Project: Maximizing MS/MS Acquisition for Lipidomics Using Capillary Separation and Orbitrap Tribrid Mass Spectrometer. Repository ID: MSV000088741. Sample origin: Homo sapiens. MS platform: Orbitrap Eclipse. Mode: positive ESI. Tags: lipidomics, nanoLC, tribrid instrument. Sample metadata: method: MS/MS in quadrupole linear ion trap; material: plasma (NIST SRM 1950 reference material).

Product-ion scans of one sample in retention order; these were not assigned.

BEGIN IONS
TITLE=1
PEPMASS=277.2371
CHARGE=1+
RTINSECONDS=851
235.240 100
221.128 60
56.971 57
165.023 37
161.072 33
159.146 25
156.982 21
133.109 19
249.116 16
71.076 15
175.009 15
88.981 13
179.173 13
171.007 12
203.149 11
217.083 11
81.060 11
95.108 11
137.032 11
147.172 11
105.062 10
121.087 10
193.046 10
123.166 10
107.031 9
109.136 9
149.110 9
135.009 9
259.223 8
177.044 8
93.009 8
119.134 7
183.162 7
241.179 7
173.101 6
219.179 6
END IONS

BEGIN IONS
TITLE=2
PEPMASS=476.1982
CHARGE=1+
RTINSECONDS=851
284.713 100
123.132 84
372.228 81
102.086 77
201.926 61
334.852 56
202.227 49
301.938 48
240.001 44
241.083 44
301.118 41
335.296 40
284.105 35
184.033 34
300.010 34
227.177 33
228.023 32
167.042 31
412.327 28
223.152 28
461.409 28
242.127 28
222.149 27
226.020 26
239.188 26
81.005 25
224.982 25
298.098 23
149.016 23
223.942 23
238.848 22
443.174 22
346.116 21
135.100 21
143.008 19
84.030 18
END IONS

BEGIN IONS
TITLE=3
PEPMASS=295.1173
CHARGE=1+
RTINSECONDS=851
225.070 100
91.053 32
226.994 16
72.993 13
56.988 7
END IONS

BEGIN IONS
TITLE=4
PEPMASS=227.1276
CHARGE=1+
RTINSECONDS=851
54.972 100
227.131 70
83.029 49
73.046 21
69.044 10
209.107 9
56.950 9
95.065 7
121.083 6
123.096 6
109.067 6
81.097 6
171.001 6
97.107 5
157.144 4
93.036 4
85.050 4
107.029 4
END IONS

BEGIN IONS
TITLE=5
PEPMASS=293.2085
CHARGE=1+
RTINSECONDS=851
221.160 100
123.001 75
161.003 49
123.991 38
203.053 34
56.914 28
197.963 15
165.007 11
179.130 9
238.124 9
175.185 8
101.063 8
88.984 6
277.194 5
197.065 5
150.930 4
157.043 4
END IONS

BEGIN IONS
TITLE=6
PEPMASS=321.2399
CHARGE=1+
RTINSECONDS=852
321.241 100
98.989 16
303.143 11
121.011 8
95.035 7
107.080 6
135.147 5
81.069 5
133.064 5
111.088 5
68.983 4
123.077 4
83.001 4
149.143 4
57.081 4
261.186 4
146.995 3
275.046 3
93.101 3
151.157 3
137.114 3
179.121 3
201.171 3
70.942 3
203.074 3
101.080 2
97.118 2
54.964 2
168.135 2
260.879 2
118.950 2
187.105 2
163.038 2
207.162 2
233.132 2
85.081 2
END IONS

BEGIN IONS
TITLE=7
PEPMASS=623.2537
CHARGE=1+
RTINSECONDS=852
567.256 100
511.162 34
455.048 7
379.012 4
END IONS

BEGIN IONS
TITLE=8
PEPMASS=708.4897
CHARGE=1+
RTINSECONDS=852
89.064 100
233.209 57
277.139 55
87.021 40
177.065 35
131.032 26
691.422 21
183.999 20
220.968 15
321.333 13
275.287 13
258.909 12
164.899 12
209.041 11
600.716 10
149.057 10
528.340 10
146.950 10
175.068 9
259.270 9
299.098 9
162.991 8
670.302 8
579.313 8
358.047 8
132.881 7
179.118 7
309.209 7
529.973 7
191.000 7
491.215 7
128.976 7
207.214 6
515.694 6
140.877 6
215.214 6
END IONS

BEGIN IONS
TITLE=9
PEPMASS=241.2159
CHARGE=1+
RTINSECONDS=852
56.996 100
223.198 80
68.984 76
185.069 74
156.961 57
83.111 55
54.986 54
81.034 52
94.996 49
85.002 42
71.037 42
199.084 36
93.094 35
213.069 31
171.069 31
121.024 31
114.010 23
99.065 23
122.973 22
67.065 22
91.034 21
149.020 21
147.058 20
197.063 19
181.036 18
125.049 16
222.859 16
145.008 15
165.154 14
159.026 14
166.961 13
129.049 13
154.109 12
100.125 12
139.003 11
142.966 11
END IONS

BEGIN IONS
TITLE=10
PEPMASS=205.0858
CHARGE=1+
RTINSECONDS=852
149.988 100
149.020 66
164.979 47
163.964 28
188.055 25
122.076 24
178.028 23
123.937 20
118.900 17
191.174 14
68.991 12
136.156 11
132.124 11
115.057 9
146.095 8
108.017 8
135.037 7
162.086 7
67.033 7
167.962 7
163.002 6
123.155 6
132.913 6
100.081 6
151.932 6
106.924 6
86.113 5
95.974 5
133.944 5
142.023 5
82.997 5
106.000 4
144.080 4
159.921 4
183.809 4
86.971 4
END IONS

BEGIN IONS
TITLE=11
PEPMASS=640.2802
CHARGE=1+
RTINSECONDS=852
568.206 100
624.223 24
567.239 16
512.146 16
623.119 5
511.132 5
END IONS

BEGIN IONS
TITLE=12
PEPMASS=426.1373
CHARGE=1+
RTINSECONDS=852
228.997 100
271.011 60
101.097 22
56.954 17
89.115 15
348.841 13
71.020 13
132.988 12
210.107 11
87.976 11
390.312 11
391.252 9
122.977 8
285.156 8
408.832 7
142.065 7
162.917 7
408.192 7
195.209 7
366.194 7
331.776 7
69.012 7
119.141 7
218.823 6
370.212 6
83.084 6
184.838 6
84.075 6
390.713 6
168.962 5
306.082 5
109.092 5
164.885 5
389.776 5
228.287 5
86.015 5
END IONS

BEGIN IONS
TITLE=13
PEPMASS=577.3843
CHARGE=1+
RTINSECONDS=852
184.033 100
104.107 57
299.107 25
133.019 23
89.118 15
277.272 14
412.129 14
312.089 10
222.001 9
86.017 8
560.393 8
239.039 8
255.975 7
428.255 7
134.087 7
177.034 6
375.798 6
326.143 6
303.231 6
354.333 5
165.008 5
448.371 5
278.191 4
541.433 4
END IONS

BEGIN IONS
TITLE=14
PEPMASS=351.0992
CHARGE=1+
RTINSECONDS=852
101.004 100
333.282 91
228.077 73
123.021 70
291.153 64
295.079 58
95.089 47
81.025 47
102.119 39
202.042 38
239.197 33
171.024 32
147.061 30
148.954 25
97.091 25
133.072 25
142.981 24
57.079 22
84.000 21
305.116 20
245.165 20
83.007 19
145.061 18
308.903 18
309.317 18
277.303 18
119.090 18
68.970 17
85.005 17
292.885 16
233.848 16
324.273 16
184.076 16
262.986 16
167.018 15
135.123 15
END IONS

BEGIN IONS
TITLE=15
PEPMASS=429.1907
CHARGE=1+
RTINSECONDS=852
359.031 100
133.091 93
99.051 49
91.096 31
203.165 29
204.054 25
148.957 22
73.078 21
167.054 21
205.121 19
341.008 19
119.109 16
139.135 13
208.821 12
184.997 11
71.016 9
225.102 7
186.069 7
411.066 7
358.322 6
56.961 5
324.930 5
371.188 5
81.029 5
327.102 4
111.041 4
83.066 4
169.096 4
END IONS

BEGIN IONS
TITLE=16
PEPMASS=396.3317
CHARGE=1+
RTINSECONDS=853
89.036 100
133.162 84
239.154 58
85.080 44
71.022 41
57.013 35
379.213 28
176.997 16
83.033 11
151.065 9
123.162 5
101.007 5
195.138 4
END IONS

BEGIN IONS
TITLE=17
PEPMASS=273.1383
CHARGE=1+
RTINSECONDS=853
255.260 100
167.017 31
180.073 30
149.115 15
181.084 15
199.106 14
105.047 13
217.219 13
215.177 13
109.135 13
175.141 13
95.105 12
107.072 12
147.121 11
84.979 10
203.115 10
121.150 10
81.026 10
171.029 9
227.186 9
56.992 8
119.048 8
69.006 8
187.158 8
106.075 7
173.138 7
163.017 7
189.105 7
157.059 7
143.010 7
254.881 7
213.157 6
158.959 6
111.114 6
257.999 6
185.078 5
END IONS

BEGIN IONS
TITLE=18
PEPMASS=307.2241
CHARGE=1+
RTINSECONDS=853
121.055 100
289.151 64
251.166 39
109.014 39
81.056 32
56.937 31
123.083 30
95.092 30
213.040 26
149.088 25
97.035 24
83.020 22
249.122 20
191.148 19
261.235 18
194.959 17
107.096 17
247.295 17
68.970 15
229.173 15
173.080 15
161.046 14
132.960 14
85.044 14
55.030 12
159.118 12
135.153 12
58.934 12
164.982 12
279.146 11
162.953 11
70.994 11
175.184 11
137.169 11
265.149 10
271.024 10
END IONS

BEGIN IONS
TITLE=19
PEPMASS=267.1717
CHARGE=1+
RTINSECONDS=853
99.012 100
57.012 69
95.002 46
109.050 39
69.028 36
80.996 31
83.087 30
225.103 28
133.003 27
123.144 25
97.124 23
85.054 20
137.120 19
147.143 19
70.992 18
207.017 18
92.944 17
149.039 17
111.112 15
151.071 15
107.083 15
155.031 15
249.220 14
179.076 14
66.992 14
54.970 12
193.126 12
165.041 12
210.986 11
221.141 11
248.882 10
161.060 10
175.127 9
135.018 9
119.058 9
120.874 8
END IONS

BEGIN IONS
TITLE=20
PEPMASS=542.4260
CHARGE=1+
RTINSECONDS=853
184.104 100
104.127 79
524.403 13
86.109 7
END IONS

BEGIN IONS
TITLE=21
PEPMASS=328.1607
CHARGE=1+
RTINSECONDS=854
238.981 100
221.064 74
225.030 37
99.046 21
310.210 15
227.018 14
123.064 13
91.063 13
202.024 12
228.188 12
215.986 10
109.115 9
95.069 9
85.033 9
83.071 9
230.070 9
292.099 8
234.002 7
268.283 7
269.184 7
154.096 7
81.068 6
161.043 6
238.162 6
240.219 6
310.891 5
149.011 5
145.090 5
227.770 5
73.022 5
137.140 5
243.755 5
83.891 5
209.036 4
285.992 4
266.287 4
END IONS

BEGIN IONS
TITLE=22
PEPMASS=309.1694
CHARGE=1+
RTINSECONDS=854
253.074 100
58.887 96
56.981 42
123.084 38
196.968 25
83.035 14
207.125 13
109.085 12
95.026 12
291.280 9
151.026 9
84.943 9
137.031 8
116.964 8
121.053 7
165.045 6
133.080 6
71.090 6
221.106 6
179.051 5
161.094 5
148.986 5
111.070 5
115.040 5
119.041 5
127.068 5
263.141 4
290.854 4
135.125 4
225.124 4
93.069 4
69.009 4
END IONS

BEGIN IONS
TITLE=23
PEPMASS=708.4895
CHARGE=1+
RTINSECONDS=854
133.128 100
89.061 89
176.945 45
277.144 45
134.087 35
184.033 27
89.990 22
71.026 19
559.519 19
437.105 19
663.229 18
691.236 18
629.398 18
321.323 16
233.127 16
632.601 16
166.061 15
148.003 14
293.035 14
692.012 14
397.225 13
235.057 13
146.997 12
228.992 12
175.036 12
161.135 12
621.074 11
278.340 11
294.210 11
540.337 11
589.292 11
692.553 11
446.127 11
640.098 11
207.116 11
648.526 11
END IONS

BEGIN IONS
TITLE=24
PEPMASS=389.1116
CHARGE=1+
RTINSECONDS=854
223.025 100
299.019 83
225.067 63
202.093 42
226.977 36
149.077 30
143.132 26
284.767 26
167.005 25
216.030 23
102.061 22
110.948 19
371.180 19
129.080 19
317.770 16
95.090 15
193.082 15
268.997 12
169.069 11
184.149 11
81.069 11
229.036 10
333.070 10
245.097 9
159.128 9
57.030 9
227.807 9
241.266 8
285.225 8
302.262 8
107.030 7
283.274 7
287.066 7
146.981 7
240.887 7
203.011 7
END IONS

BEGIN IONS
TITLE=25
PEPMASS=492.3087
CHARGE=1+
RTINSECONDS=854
184.075 100
104.118 70
474.142 26
227.215 12
86.072 8
202.026 5
123.152 4
END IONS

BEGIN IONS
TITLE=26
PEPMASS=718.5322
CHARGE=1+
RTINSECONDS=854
89.034 100
133.124 96
85.045 43
177.134 26
87.072 26
71.009 24
83.040 21
517.851 14
202.072 14
221.072 11
700.922 9
503.338 9
131.057 8
284.045 8
393.130 7
617.754 7
537.981 6
522.589 6
115.088 6
709.331 6
385.136 6
479.083 5
184.208 5
484.551 5
243.247 5
487.166 5
213.028 4
183.861 4
81.032 4
267.163 4
484.886 4
598.117 4
682.233 4
END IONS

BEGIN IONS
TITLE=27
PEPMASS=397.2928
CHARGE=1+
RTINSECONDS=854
119.055 100
132.998 42
135.088 37
89.020 16
107.068 16
207.051 15
95.085 14
100.965 13
85.082 12
56.981 11
379.167 10
71.019 9
83.063 9
149.144 8
197.001 7
239.056 6
226.972 6
81.097 6
69.040 6
151.027 6
323.342 5
171.026 5
337.284 5
66.988 5
240.113 5
173.109 4
109.036 4
144.973 4
END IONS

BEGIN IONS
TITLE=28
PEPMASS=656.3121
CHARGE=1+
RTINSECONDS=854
565.255 100
621.351 73
509.182 15
583.173 6
639.377 4
END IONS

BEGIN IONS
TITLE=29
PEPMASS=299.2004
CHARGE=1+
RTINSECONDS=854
281.058 100
56.896 74
253.247 58
54.931 41
243.022 30
83.010 30
282.984 23
199.085 22
69.087 21
186.996 20
109.061 19
81.023 18
155.029 14
210.933 14
142.980 14
123.090 13
229.037 13
85.083 13
225.183 12
97.098 12
133.138 12
98.993 12
71.044 10
165.041 10
239.185 9
135.167 9
227.148 9
284.890 8
146.980 8
136.966 8
157.013 8
111.036 8
125.073 8
263.194 8
101.102 7
67.069 7
END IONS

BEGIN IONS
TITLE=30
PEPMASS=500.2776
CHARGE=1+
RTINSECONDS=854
500.280 100
359.345 83
74.018 33
437.256 21
482.299 18
195.049 14
131.066 12
62.004 12
86.066 11
133.032 10
123.056 10
409.392 10
175.105 10
353.282 9
465.271 8
107.014 8
121.084 8
119.126 8
105.094 8
145.086 8
267.185 8
117.086 8
328.221 7
66.933 7
314.170 7
129.117 6
78.994 6
185.191 6
313.134 6
201.110 6
148.979 6
158.967 5
124.080 5
453.976 5
95.117 5
343.259 5
END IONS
